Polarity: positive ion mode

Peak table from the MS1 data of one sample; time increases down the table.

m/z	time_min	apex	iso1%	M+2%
399.247	15.58	6.4e1	-	-
693.409	15.58	4.9e1	-	-
745.441	15.58	3.5e1	-	-
343.218	15.58	3.5e1	-	-
701.432	15.58	2.4e1	-	-
451.281	15.59	7.3e1	-	-
318.211	15.59	3.3e1	-	-
964.587	15.59	2.8e1	-	-
766.458	15.59	2.4e1	-	-
764.474	15.59	2.3e1	-	-
571.437	15.60	4.7e1	-	-
102.074	15.60	3.8e1	-	-
883.458	15.60	3.5e1	-	-
808.588	15.60	3.2e1	-	-
958.641	15.60	3.1e1	-	-
691.403	15.61	6.3e1	-	-
725.412	15.61	6.2e1	-	-
747.429	15.61	5.0e1	-	-
759.541	15.61	4.9e1	-	-
417.228	15.61	4.2e1	-	-
335.253	15.61	3.7e1	-	-
583.412	15.61	3.0e1	-	-
706.438	15.61	2.5e1	-	-
413.300	15.61	2.5e1	-	-
689.430	15.61	2.5e1	-	-
661.403	15.61	2.4e1	-	-
731.437	15.62	9.6e1	-	-
693.420	15.62	7.0e1	70	-
963.597	15.62	5.7e1	64	-
182.963	15.62	4.8e1	-	-
695.397	15.62	2.9e1	-	-
269.167	15.62	2.8e1	-	-
730.531	15.62	2.6e1	-	-
884.480	15.62	2.6e1	-	-
675.441	15.63	4.4e1	-	-
807.494	15.63	4.3e1	-	-
338.338	15.63	4.1e1	-	-
686.437	15.63	3.9e1	-	-
366.317	15.63	3.2e1	-	-
572.449	15.63	4.8e1	-	-
433.283	15.63	4.6e1	-	-
720.436	15.63	3.8e1	-	-
745.427	15.63	2.8e1	-	-
279.152	15.63	2.5e1	-	-
631.380	15.63	2.3e1	-	-
726.448	15.64	8.5e1	-	-
728.465	15.64	7.4e1	-	-
531.391	15.64	5.3e1	-	-
722.457	15.64	4.3e1	-	-
883.443	15.64	3.5e1	-	-
818.510	15.64	2.8e1	-	-
727.424	15.65	9.7e1	-	-
784.564	15.65	7.2e1	-	-
822.601	15.65	5.8e1	-	-
722.469	15.65	3.8e1	-	-
762.498	15.65	3.8e1	-	-
403.138	15.65	2.7e1	-	-
735.426	15.65	2.5e1	-	-
796.568	15.66	9.5e1	-	-
365.316	15.66	8.3e1	-	-
733.448	15.66	7.8e1	55	-
725.404	15.66	6.0e1	-	-
767.446	15.66	5.7e1	-	-
716.509	15.66	4.4e1	-	-
770.505	15.66	3.9e1	-	-
489.347	15.66	3.8e1	-	-
529.388	15.66	3.3e1	-	-
105.955	15.66	3.0e1	-	-
693.413	15.67	6.4e1	-	-
597.485	15.67	5.9e1	-	-
715.474	15.67	5.4e1	-	-
146.979	15.67	4.1e1	-	-
721.437	15.67	2.9e1	-	-
491.367	15.67	2.7e1	-	-
417.731	15.67	2.6e1	-	-
731.432	15.68	9.7e1	-	-
796.581	15.68	9.3e1	-	-
182.959	15.68	4.4e1	-	-
723.446	15.68	4.0e1	-	-
688.449	15.68	3.9e1	-	-
807.470	15.68	3.6e1	-	-
780.541	15.68	2.6e1	-	-
269.172	15.68	2.4e1	-	-
716.193	15.68	2.3e1	-	-
758.550	15.69	5.3e1	-	-
177.052	15.69	5.0e1	-	-
769.532	15.69	4.1e1	-	-
229.140	15.69	5.5e1	-	-
184.984	15.69	3.9e1	-	-
171.146	15.69	2.3e1	-	-
599.407	15.70	4.4e1	-	-
570.494	15.70	2.5e1	-	-
714.476	15.71	7.7e1	-	-
391.280	15.71	5.3e1	-	-
732.430	15.71	4.6e1	-	-
450.261	15.71	3.5e1	-	-
692.411	15.71	3.4e1	-	-
618.426	15.71	2.9e1	-	-
170.097	15.71	2.3e1	-	-
607.283	15.72	4.1e1	-	-
